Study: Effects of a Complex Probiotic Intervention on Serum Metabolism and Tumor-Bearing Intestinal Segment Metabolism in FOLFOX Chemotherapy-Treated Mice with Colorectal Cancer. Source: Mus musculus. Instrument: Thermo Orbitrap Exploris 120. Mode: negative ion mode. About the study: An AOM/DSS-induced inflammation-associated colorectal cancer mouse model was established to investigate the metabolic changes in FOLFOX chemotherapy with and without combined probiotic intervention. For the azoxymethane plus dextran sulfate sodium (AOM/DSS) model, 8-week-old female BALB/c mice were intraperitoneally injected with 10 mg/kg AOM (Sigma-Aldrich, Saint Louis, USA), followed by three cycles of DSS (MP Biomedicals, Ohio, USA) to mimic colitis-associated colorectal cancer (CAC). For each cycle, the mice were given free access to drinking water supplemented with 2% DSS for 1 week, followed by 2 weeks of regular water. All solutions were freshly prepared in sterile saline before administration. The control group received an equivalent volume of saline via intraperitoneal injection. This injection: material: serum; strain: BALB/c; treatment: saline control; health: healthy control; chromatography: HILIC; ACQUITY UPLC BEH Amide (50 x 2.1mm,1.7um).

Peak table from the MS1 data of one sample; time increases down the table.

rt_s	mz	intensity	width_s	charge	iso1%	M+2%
181	278.043	1.8e5	4	-	-	-
181	181.071	1.4e5	5	-	-	-
181	99.008	1.2e5	5	-	-	-
181	218.021	1.2e5	4	-	-	-
181	281.069	1.0e5	3	-	-	-
181	200.032	8.5e4	3	-	-	-
181	572.859	6.7e4	12	-	-	-
181	171.027	6.2e4	7	-	-	-
181	263.058	5.7e4	5	-	-	-
181	787.765	4.3e4	4	-	-	-
181	196.994	3.9e4	5	-	-	-
181	672.833	3.9e4	5	-	-	-
181	216.077	3.6e4	6	-	-	-
182	253.092	6.7e5	4	1	11	-
182	410.001	6.6e5	3	-	-	-
182	507.979	5.8e5	3	-	-	-
182	244.058	4.0e5	3	-	-	-
182	605.957	2.9e5	3	-	-	-
182	313.113	2.9e5	3	-	-	-
182	412.955	2.5e5	5	-	-	-
182	238.092	2.4e5	4	-	-	-
182	249.025	2.3e5	4	-	-	-
182	228.063	2.1e5	3	-	-	-
182	198.074	2.1e5	7	-	-	-
182	314.979	2.0e5	5	-	-	-
182	690.805	1.7e5	3	-	-	-
182	303.077	1.2e5	3	-	-	-
182	267.089	1.2e5	5	-	-	-
182	221.154	1.2e5	5	-	-	-
182	396.979	1.2e5	3	-	-	-
182	151.061	1.1e5	5	-	-	-
182	265.074	1.1e5	6	-	-	-
182	608.909	1.1e5	3	-	-	-
182	436.945	1.0e5	3	-	-	-
182	237.061	1.0e5	6	-	-	-
182	159.029	9.1e4	5	-	-	-
182	435.030	9.0e4	3	-	-	-
182	299.001	9.0e4	6	-	-	-
182	670.835	8.9e4	5	-	-	-
182	199.001	8.3e4	3	-	-	-
182	495.303	7.9e4	3	-	-	-
182	768.812	7.2e4	3	-	-	-
182	215.014	7.2e4	4	-	-	-
182	210.962	7.0e4	3	-	-	-
182	132.946	7.0e4	4	-	-	-
182	826.718	6.4e4	3	-	-	-
182	707.773	6.1e4	3	-	-	-
182	203.093	5.8e4	5	-	-	-
182	924.689	5.2e4	4	-	-	-
182	103.956	5.2e4	7	-	-	-
182	672.793	5.1e4	4	-	-	-
182	646.874	1.8e6	3	1	19	-
182	506.887	1.7e6	3	1	11	38
182	686.809	1.4e6	3	1	18	51
182	310.933	1.3e6	4	1	8	23
182	187.001	1.1e6	3	1	7	9
182	588.832	1.0e6	4	1	12	44
182	784.785	8.8e5	3	1	22	60
182	392.879	8.2e5	5	1	8	30
182	505.962	6.8e5	3	-	-	-
182	744.850	6.7e5	3	-	-	-
182	490.855	6.4e5	5	1	10	34
182	294.902	6.1e5	5	1	6	21
182	407.986	5.8e5	3	-	-	-
182	142.975	5.6e5	4	-	-	-
182	114.980	5.5e5	5	-	-	-
182	604.863	5.3e5	3	1	12	48
182	246.020	5.0e5	3	1	8	-
182	434.947	4.8e5	3	-	-	-
182	337.053	3.9e5	3	-	-	-
182	336.970	3.9e5	3	-	-	-
182	159.965	3.9e5	4	1	9	-
182	882.762	3.8e5	3	1	29	81
182	454.917	3.5e5	3	-	-	-
182	158.969	3.0e5	5	-	-	-
182	532.923	2.9e5	3	-	-	-
182	128.071	2.8e5	3	-	-	-
182	312.024	2.7e5	3	-	-	-
182	982.727	2.1e5	3	-	-	-
182	226.048	2.1e5	3	-	-	-
182	310.009	2.1e5	3	-	-	-
182	510.932	2.1e5	4	-	-	-
182	353.208	2.1e5	4	1	22	-
182	238.993	2.0e5	4	-	-	-
182	980.739	2.0e5	3	-	-	-
182	137.996	1.9e5	5	-	-	-
182	273.156	1.9e5	3	-	-	-
182	550.875	1.8e5	4	1	54	49
182	411.999	1.8e5	4	-	-	-
182	509.977	1.7e5	3	-	-	-
182	212.956	1.7e5	4	-	-	-
182	436.905	1.6e5	3	-	-	-
182	338.928	1.5e5	3	-	-	-
182	356.939	1.4e5	3	-	-	-
182	391.151	1.4e5	3	-	-	-
182	480.931	1.4e5	3	-	-	-
182	630.900	1.4e5	3	-	-	-
182	644.798	1.3e5	6	-	-	-
182	453.895	1.3e5	3	-	-	-
182	379.224	1.3e5	3	-	-	-
